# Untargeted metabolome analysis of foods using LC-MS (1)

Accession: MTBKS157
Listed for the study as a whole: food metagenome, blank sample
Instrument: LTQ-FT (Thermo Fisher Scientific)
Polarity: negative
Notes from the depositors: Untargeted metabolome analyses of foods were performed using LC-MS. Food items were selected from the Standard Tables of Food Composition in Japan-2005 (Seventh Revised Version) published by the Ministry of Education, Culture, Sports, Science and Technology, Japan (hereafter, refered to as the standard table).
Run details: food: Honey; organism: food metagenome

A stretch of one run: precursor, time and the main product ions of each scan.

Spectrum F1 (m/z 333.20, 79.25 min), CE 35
125.11 11
175.17 18
246.08 17
259.36 15
271.21 62
287.18 100
289.15 50
305.36 32
315.08 44
318.54 12

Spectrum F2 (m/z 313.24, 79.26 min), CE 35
185.09 10
197.15 20
201.10 9
223.25 24
249.34 44
251.32 56
267.24 100
269.35 34
295.20 94
297.31 12

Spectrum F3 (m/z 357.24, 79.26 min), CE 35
263.26 3
271.28 5
285.26 6
297.29 6
313.11 10
321.30 4
323.34 5
339.24 100
340.06 3
341.21 7

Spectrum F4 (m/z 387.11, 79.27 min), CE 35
291.15 3
302.96 3
323.08 7
325.44 7
327.27 6
341.04 100
341.66 3
343.33 7
369.37 44
371.20 6

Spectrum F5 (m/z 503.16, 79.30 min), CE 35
161.13 56
179.08 97
221.04 25
280.99 32
322.91 70
323.53 32
341.07 30
389.43 27
413.23 46
457.10 100

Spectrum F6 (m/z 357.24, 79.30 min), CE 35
257.15 3
271.34 5
297.51 4
313.21 12
321.05 3
323.32 11
339.26 100
341.27 12

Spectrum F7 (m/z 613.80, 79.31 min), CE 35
395.57 23
432.90 34
451.24 55
494.20 54
524.36 21
567.17 62
569.36 67
570.34 35
595.12 100
596.49 39

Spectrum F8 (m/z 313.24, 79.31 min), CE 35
183.12 9
185.02 8
213.17 9
223.26 17
249.33 29
251.33 34
267.25 43
269.10 28
295.28 100
297.41 9

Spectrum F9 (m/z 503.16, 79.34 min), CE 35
161.06 66
178.87 60
221.02 42
323.21 83
341.43 50
413.20 46
441.14 34
457.19 100
484.48 54
485.39 86

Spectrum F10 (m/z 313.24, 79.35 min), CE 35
183.03 9
185.08 13
223.17 12
237.24 9
249.30 18
251.29 35
267.26 66
269.39 34
295.19 100
297.23 10

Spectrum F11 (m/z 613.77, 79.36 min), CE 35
241.07 100
386.52 81
452.34 56
529.67 58
552.21 50
553.11 73
558.29 46
567.56 36
595.19 46
595.98 57

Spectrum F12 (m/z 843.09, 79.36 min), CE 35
325.26 32
341.61 76
391.28 89
401.93 50
724.75 37
779.36 29
782.31 54
796.00 90
799.32 65
824.15 100

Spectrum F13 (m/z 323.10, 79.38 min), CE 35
100.90 18
112.99 22
142.99 22
160.97 100
179.02 16
203.13 12
221.07 21
233.01 65
235.09 10
305.20 42

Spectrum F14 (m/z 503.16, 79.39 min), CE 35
161.10 32
178.94 41
185.03 17
221.04 19
323.15 100
341.27 51
412.75 25
457.14 35
459.17 44
484.68 24

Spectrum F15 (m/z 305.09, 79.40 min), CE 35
113.08 22
125.06 24
127.06 21
143.02 100
214.98 41
245.00 21
261.24 24
277.21 22
286.28 49
287.20 84

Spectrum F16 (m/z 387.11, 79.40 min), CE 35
178.96 5
241.22 4
271.42 6
340.39 5
341.23 100
343.17 6
344.51 5
350.27 6
368.43 18
369.36 27

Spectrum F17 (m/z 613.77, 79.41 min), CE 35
214.70 27
241.16 80
249.27 22
313.10 22
433.19 47
452.30 100
470.14 24
494.38 36
539.44 41
591.39 28

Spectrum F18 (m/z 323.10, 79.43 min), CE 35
100.96 22
112.95 27
142.98 24
160.96 100
178.95 16
203.08 20
221.12 20
233.08 93
275.09 11
305.09 55

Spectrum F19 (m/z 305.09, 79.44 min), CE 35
112.93 17
124.91 37
126.98 22
142.99 100
160.99 48
215.00 22
245.03 18
261.17 19
286.28 44
287.18 99

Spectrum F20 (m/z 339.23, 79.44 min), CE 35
183.04 35
197.00 5
251.26 20
267.33 6
271.28 5
277.21 84
293.12 8
295.17 36
321.32 100
323.29 9

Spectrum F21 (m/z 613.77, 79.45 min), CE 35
238.12 12
255.20 27
304.71 17
360.17 11
451.16 16
452.46 100
486.50 14
494.44 10
526.73 13
548.56 20

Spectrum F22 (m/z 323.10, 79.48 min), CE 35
100.92 14
112.98 29
142.96 18
160.98 100
179.01 13
202.96 13
221.11 22
233.02 73
275.12 8
305.22 38

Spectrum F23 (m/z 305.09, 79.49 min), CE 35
125.03 32
142.97 100
160.98 56
184.99 31
209.24 30
215.09 42
244.99 35
285.47 37
286.30 64
287.24 70

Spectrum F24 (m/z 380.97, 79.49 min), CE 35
231.00 28
239.05 27
241.30 22
321.11 41
334.14 35
335.04 23
336.53 48
337.57 31
362.63 77
363.38 100

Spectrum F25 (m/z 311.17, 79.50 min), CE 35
183.02 100
183.96 25
197.12 12
197.93 10
225.66 9
247.28 17
249.26 14
267.25 31
293.29 84
311.26 25

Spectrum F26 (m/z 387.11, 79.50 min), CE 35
255.54 5
285.21 7
330.31 7
341.08 100
342.54 9
343.15 8
359.26 5
369.03 74
370.03 5
371.32 16

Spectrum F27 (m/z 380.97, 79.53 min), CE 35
168.94 55
178.90 18
244.94 14
254.93 16
293.24 23
333.42 16
337.06 33
340.86 23
362.29 37
363.36 100

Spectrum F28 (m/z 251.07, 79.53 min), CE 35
130.99 13
173.17 10
179.10 18
191.11 10
195.17 17
207.17 25
209.26 28
223.09 14
233.15 67
251.07 100

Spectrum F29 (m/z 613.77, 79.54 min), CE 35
240.99 42
255.21 21
349.13 15
434.55 22
452.49 100
464.27 11
523.49 11
545.36 15
567.45 13
568.25 12

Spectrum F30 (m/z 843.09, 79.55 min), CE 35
336.61 26
353.26 58
387.41 13
595.36 34
746.74 10
797.24 59
799.00 35
804.86 29
824.21 100
825.41 39

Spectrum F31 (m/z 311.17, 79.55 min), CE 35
183.04 100
184.04 18
197.10 13
198.03 11
227.15 7
249.24 22
267.33 23
283.20 7
293.21 74
311.36 17

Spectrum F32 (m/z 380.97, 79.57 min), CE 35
168.95 42
203.16 33
219.20 33
231.00 53
313.26 91
335.12 52
336.27 51
337.26 100
362.23 33
363.17 89

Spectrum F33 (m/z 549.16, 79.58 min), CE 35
192.73 4
435.30 5
441.50 3
442.91 5
459.25 5
474.70 5
503.36 100
505.26 8
510.94 10
531.12 29

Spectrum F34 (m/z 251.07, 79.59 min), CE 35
88.94 19
112.91 9
161.10 18
165.05 10
195.22 14
205.28 12
207.08 26
221.96 22
233.09 38
251.10 100

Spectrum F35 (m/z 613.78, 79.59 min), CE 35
241.07 74
452.25 100
524.46 16
533.25 9
547.51 16
551.34 9
569.36 13
595.27 15
596.12 32
596.83 12

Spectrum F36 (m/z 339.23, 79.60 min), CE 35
183.06 38
183.91 9
197.09 9
251.30 9
277.28 37
293.05 13
295.08 14
321.27 100
323.29 16
339.42 4

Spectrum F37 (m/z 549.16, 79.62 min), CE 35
339.24 3
387.24 4
401.22 4
462.98 5
487.74 3
489.25 4
503.17 100
511.38 4
530.73 4
531.72 12

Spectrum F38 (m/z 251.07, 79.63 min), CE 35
88.69 14
96.66 10
160.94 12
179.00 27
188.73 8
190.68 11
207.18 39
209.19 43
233.15 30
251.12 100

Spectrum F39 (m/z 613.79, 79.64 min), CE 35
241.10 39
255.21 4
434.44 16
452.36 100
524.39 9
568.19 6
576.97 3
578.00 10
595.48 5
596.47 9

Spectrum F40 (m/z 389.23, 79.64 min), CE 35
157.08 18
170.95 10
173.16 12
191.06 14
205.13 21
219.19 23
231.10 10
303.31 54
353.11 14
371.40 100

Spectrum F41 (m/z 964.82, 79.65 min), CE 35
591.58 100
910.40 87
939.92 97
945.77 47

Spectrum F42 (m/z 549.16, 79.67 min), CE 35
266.85 10
325.32 15
349.12 20
455.71 16
487.40 21
495.43 10
503.22 100
504.79 14
530.22 10
531.49 12

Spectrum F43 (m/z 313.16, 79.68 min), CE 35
185.04 17
195.19 19
237.21 100
249.27 39
251.22 35
253.28 16
267.38 70
269.29 51
294.58 22
295.32 90

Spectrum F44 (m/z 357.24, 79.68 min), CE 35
243.11 3
285.40 4
299.18 5
310.99 3
313.28 4
323.21 10
325.33 2
338.75 5
339.39 100
341.40 15

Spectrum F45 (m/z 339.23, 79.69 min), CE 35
183.05 34
183.96 6
251.34 4
275.14 4
277.32 16
293.16 6
295.30 7
321.23 100
323.29 14
339.38 4

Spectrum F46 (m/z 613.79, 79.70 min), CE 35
241.06 55
255.24 21
412.39 5
433.23 7
434.13 6
452.37 100
466.41 6
567.92 5
595.13 4
613.46 5

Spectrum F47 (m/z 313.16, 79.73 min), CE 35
184.06 14
193.29 15
195.14 37
237.24 100
249.30 61
251.17 28
267.31 57
269.21 47
294.20 17
295.21 70

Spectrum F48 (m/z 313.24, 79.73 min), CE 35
185.00 9
195.25 21
213.19 9
237.25 100
249.34 43
251.32 34
253.17 16
267.36 51
269.33 30
295.28 83

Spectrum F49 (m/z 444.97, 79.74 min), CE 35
355.40 3
381.05 100
399.15 4
401.15 8
408.70 2
426.99 8

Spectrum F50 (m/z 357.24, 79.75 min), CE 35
243.31 3
257.10 5
263.07 5
271.22 6
285.31 6
313.27 5
321.37 3
323.28 9
339.31 100
341.31 17

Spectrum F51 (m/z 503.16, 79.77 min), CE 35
160.99 45
178.89 89
221.04 34
280.84 47
323.08 100
341.29 46
457.17 54
459.60 33
467.18 35
485.21 98

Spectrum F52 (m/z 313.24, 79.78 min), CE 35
185.06 9
195.21 27
237.19 100
249.28 34
251.20 21
253.34 9
265.14 6
267.28 59
269.15 21
295.14 62

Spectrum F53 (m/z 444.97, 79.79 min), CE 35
381.02 100
401.30 6
426.23 2
427.31 7

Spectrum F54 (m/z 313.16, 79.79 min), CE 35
182.94 14
195.19 32
237.21 100
249.31 40
251.30 19
267.28 45
269.08 25
294.39 15
295.28 57
297.06 14

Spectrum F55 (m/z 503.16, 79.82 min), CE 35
160.90 15
220.98 25
323.16 100
341.15 31
442.85 28
443.47 13
457.21 20
467.28 20
485.08 26
486.34 18

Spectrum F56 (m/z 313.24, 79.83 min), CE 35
195.21 45
237.13 100
249.18 55
251.29 21
253.24 22
267.23 59
268.41 7
269.28 27
295.27 71
297.25 9

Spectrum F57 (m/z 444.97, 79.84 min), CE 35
381.04 100
401.07 4
426.39 4

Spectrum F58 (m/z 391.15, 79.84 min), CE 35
157.40 21
219.16 17
246.42 18
343.31 34
345.26 43
346.16 22
347.41 22
353.19 19
372.35 99
373.14 100

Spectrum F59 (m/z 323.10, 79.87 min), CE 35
100.99 23
112.88 32
118.97 8
143.04 18
160.99 100
179.03 21
203.12 16
221.08 19
232.99 88
305.08 48

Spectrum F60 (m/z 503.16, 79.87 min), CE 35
161.01 34
179.02 39
221.08 82
323.17 92
340.54 27
341.23 22
441.50 25
457.48 47
459.53 33
485.26 100

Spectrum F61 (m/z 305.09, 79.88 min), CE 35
124.93 28
126.92 35
142.92 59
160.98 26
178.86 25
215.03 35
225.06 27
275.17 27
286.31 40
287.19 100

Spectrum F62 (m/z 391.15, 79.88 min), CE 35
248.31 22
290.40 19
327.26 24
345.08 41
347.21 28
349.10 22
356.58 23
372.33 57
373.22 100
374.17 26

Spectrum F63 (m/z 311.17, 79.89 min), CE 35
179.49 5
182.98 100
184.04 24
197.14 6
247.26 8
249.34 7
265.53 5
267.26 18
293.26 72
311.15 21

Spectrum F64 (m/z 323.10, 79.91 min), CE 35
100.90 17
113.00 25
143.04 23
160.99 100
178.97 13
203.04 16
221.09 22
233.00 83
235.18 9
305.05 49

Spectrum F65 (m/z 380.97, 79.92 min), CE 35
118.98 35
168.95 89
181.04 21
230.93 43
335.21 29
336.95 26
337.55 28
361.21 31
363.01 100
380.93 34

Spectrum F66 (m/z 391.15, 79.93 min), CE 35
172.88 23
205.37 23
243.14 23
321.31 39
322.91 24
344.77 31
347.40 75
372.37 100
373.13 55
375.34 26

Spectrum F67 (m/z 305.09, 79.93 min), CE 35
127.03 15
143.01 100
160.96 23
182.98 17
215.07 30
245.09 23
261.26 20
276.92 16
286.61 75
287.36 36

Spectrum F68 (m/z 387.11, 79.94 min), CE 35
151.05 5
310.27 6
313.29 5
341.05 100
341.71 8
342.92 15
351.29 5
368.50 10
369.26 23
371.31 7

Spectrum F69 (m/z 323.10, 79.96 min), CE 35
100.93 18
112.94 33
143.00 28
161.05 100
179.02 18
203.06 19
221.08 21
233.05 91
235.16 11
305.15 71

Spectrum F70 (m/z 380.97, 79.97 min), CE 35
118.93 86
168.94 100
179.19 19
231.02 86
313.08 25
336.23 32
337.28 39
361.13 36
363.10 62
381.12 19

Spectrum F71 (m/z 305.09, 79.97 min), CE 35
112.90 45
124.98 36
143.04 100
179.03 32
215.12 60
245.05 51
261.30 38
274.88 49
286.48 56
287.18 94

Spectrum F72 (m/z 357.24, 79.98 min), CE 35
243.24 2
263.14 3
285.32 3
313.34 3
315.39 3
321.11 2
323.31 11
339.30 100
341.28 22

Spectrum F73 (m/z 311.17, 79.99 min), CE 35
170.01 5
183.10 100
184.11 13
197.08 7
239.18 6
247.21 10
249.25 16
267.19 18
293.29 63
311.28 16

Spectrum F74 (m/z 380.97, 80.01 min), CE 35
118.95 43
168.87 89
231.02 100
308.77 20
313.29 39
319.30 25
321.10 21
335.25 24
337.40 73
363.17 65

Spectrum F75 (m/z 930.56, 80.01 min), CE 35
464.73 23
531.07 77
750.52 54
796.42 21
803.63 25
884.14 27
886.41 96
888.75 100
912.32 98
913.15 19

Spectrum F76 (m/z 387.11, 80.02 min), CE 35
263.08 5
297.32 9
325.21 14
341.10 100
343.03 9
351.13 9
357.27 6
368.39 21
369.29 32
371.57 8

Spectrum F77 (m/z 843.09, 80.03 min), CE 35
244.00 17
259.21 14
495.29 28
599.38 57
679.45 25
740.22 32
785.67 48
812.60 12
824.63 100
832.73 17

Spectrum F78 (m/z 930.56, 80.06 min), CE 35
758.43 28
834.84 18
871.42 100
872.77 21
883.59 15
894.70 56
911.83 12

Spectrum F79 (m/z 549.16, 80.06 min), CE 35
293.13 4
435.19 6
462.55 3
488.12 6
503.24 100
505.55 4
514.30 4

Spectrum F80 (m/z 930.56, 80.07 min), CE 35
393.70 72
444.23 18
675.54 32
707.98 29
730.63 58
825.31 100
856.76 21
857.58 48
912.98 29

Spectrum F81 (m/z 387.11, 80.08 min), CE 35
285.32 9
293.54 9
299.21 14
323.36 11
327.04 8
341.03 100
342.98 39
359.32 11
368.55 46
369.28 89

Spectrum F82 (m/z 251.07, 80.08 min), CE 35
88.83 17
113.09 19
178.85 28
195.20 24
207.18 22
208.14 19
208.93 15
223.00 17
233.01 35
251.12 100

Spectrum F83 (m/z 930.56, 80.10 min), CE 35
769.41 9
778.31 24
803.52 10
837.18 13
850.00 100
857.77 18
891.95 69
893.92 12
908.33 36
910.58 7

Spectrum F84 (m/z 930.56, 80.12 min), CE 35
571.32 16
709.14 100
732.52 36
807.07 17
839.28 14
863.14 23
871.19 40
885.04 49
895.42 70
913.29 54

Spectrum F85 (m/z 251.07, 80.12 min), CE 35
88.88 17
112.90 25
178.91 27
190.97 25
195.12 21
207.37 26
208.28 13
220.47 15
233.21 40
251.10 100

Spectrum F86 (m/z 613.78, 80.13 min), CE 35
255.21 12
451.31 6
452.45 100
483.10 6
496.99 15
522.57 6
524.27 7
567.15 6
570.12 17
595.26 21

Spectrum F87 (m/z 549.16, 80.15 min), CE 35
323.39 3
418.49 7
421.46 4
449.14 3
503.22 100
505.24 12
513.37 4
530.07 3
531.18 5
548.77 4

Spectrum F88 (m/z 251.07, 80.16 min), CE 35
100.91 13
143.09 12
178.66 30
190.96 14
207.03 17
209.16 41
221.05 19
223.00 27
233.15 68
251.08 100

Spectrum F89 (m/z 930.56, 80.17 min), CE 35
334.31 25
775.06 29
840.57 30
865.67 23
912.67 14
913.58 100

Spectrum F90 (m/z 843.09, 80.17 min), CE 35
471.53 19
495.45 21
499.46 19
512.46 54
665.04 33
708.34 100
759.88 27
789.52 44
810.76 28
824.71 36

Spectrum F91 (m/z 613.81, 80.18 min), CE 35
255.35 11
435.07 8
452.27 100
456.22 8
524.49 10
551.50 10
577.62 12
595.21 23
596.30 20
604.68 10

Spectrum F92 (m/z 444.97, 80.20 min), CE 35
381.10 100
426.76 2

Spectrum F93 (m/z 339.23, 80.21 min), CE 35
160.90 10
183.02 97
233.46 4
276.56 8
291.11 10
293.32 19
321.28 100
323.04 50
323.77 13
339.25 21

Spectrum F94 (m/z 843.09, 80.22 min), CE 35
465.06 90
598.50 63
644.19 43
706.30 19
768.34 100
795.42 39
809.46 66
812.74 92

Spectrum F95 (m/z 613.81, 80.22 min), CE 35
255.35 15
413.41 6
452.45 100
494.41 14
524.37 4
552.42 4
567.88 8
570.60 5
595.24 21
596.17 7

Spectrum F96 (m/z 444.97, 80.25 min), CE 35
381.05 100
401.18 3

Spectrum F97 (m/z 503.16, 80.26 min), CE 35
160.99 72
178.85 58
221.20 29
223.95 19
277.31 97
280.76 31
323.10 100
457.42 46
458.47 25
485.14 32

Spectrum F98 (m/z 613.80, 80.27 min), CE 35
255.33 21
260.16 10
372.31 9
443.39 10
450.90 12
452.43 100
567.12 10
569.29 15
590.89 11
595.92 14

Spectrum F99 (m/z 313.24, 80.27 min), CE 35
185.08 13
241.06 9
249.26 13
250.75 15
251.39 29
267.24 29
269.28 48
294.77 23
295.41 100
297.18 10

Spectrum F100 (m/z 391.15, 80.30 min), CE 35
191.17 14
249.15 10
262.87 11
303.13 7
317.23 13
345.08 35
347.14 21
371.32 8
372.37 91
373.28 100

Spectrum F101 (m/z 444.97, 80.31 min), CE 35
381.06 100
399.25 3
401.43 4
426.55 3

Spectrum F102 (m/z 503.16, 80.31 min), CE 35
161.01 30
179.03 30
221.09 40
277.36 61
323.14 100
341.29 23
413.17 23
459.34 22
467.41 16
485.17 40

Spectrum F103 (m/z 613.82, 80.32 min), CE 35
255.15 52
303.10 25
452.32 100
500.65 17
525.26 19
567.21 28
569.80 59
595.07 27
595.71 40
596.84 18

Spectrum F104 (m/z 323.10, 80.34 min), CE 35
100.98 20
112.99 24
118.95 10
142.96 23
160.99 100
178.98 12
221.08 13
233.08 76
275.10 8
305.17 40

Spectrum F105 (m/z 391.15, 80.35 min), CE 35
164.97 16
255.17 32
317.24 23
327.08 24
333.21 24
345.18 52
355.24 26
358.16 19
372.38 100
373.22 36

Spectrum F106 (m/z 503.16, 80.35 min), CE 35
160.94 38
179.07 26
221.12 48
262.88 18
277.36 32
323.20 100
341.20 38
412.91 27
418.81 28
457.18 44

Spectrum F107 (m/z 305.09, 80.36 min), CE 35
125.00 19
143.01 62
160.99 33
174.97 16
178.92 29
214.94 48
258.96 23
274.99 39
286.17 27
287.18 100

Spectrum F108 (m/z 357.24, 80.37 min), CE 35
243.09 3
269.25 5
271.38 3
311.24 2
313.16 2
315.31 2
323.25 5
338.19 3
339.36 100
341.28 18

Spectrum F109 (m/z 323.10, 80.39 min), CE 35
100.94 26
112.99 33
125.04 10
143.04 20
160.99 100
178.99 17
203.05 16
221.04 17
233.10 94
305.18 51

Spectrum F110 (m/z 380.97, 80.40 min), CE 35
118.89 100
169.08 25
231.03 76
263.36 29
313.59 18
335.49 19
336.88 64
337.63 20
362.14 38
363.30 61

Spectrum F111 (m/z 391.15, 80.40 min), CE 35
290.00 21
323.48 19
329.53 18
331.13 12
347.18 13
355.74 22
372.50 100
373.33 35
374.44 22
375.22 13

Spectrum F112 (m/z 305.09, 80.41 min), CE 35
100.96 20
113.06 26
124.96 26
126.97 21
143.03 92
215.10 23
275.10 36
277.23 20
286.46 30
287.26 100

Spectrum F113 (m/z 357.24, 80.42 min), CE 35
263.16 3
285.42 4
297.34 3
299.25 4
313.18 3
315.24 3
323.32 12
339.28 100
340.60 6
341.36 18

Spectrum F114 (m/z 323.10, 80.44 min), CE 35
100.98 25
112.98 30
142.96 22
161.00 100
178.99 16
203.10 12
221.03 20
233.07 78
293.02 7
305.19 51

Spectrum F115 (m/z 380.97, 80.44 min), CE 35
118.85 72
169.04 42
230.96 100
308.10 47
313.31 36
319.08 27
336.25 49
343.14 35
363.40 70
381.24 32

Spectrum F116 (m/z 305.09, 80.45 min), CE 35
113.04 35
126.90 40
136.98 29
142.98 75
160.94 40
179.03 40
215.10 69
275.22 32
285.89 60
287.05 100

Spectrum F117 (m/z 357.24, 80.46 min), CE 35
263.35 3
271.20 3
299.19 3
311.25 5
313.19 5
321.25 4
323.32 8
339.36 100
340.21 3
341.40 12

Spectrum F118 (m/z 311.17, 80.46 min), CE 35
182.96 100
183.96 16
196.98 9
226.10 5
247.32 6
249.21 13
264.95 5
267.37 27
293.31 59
311.29 25
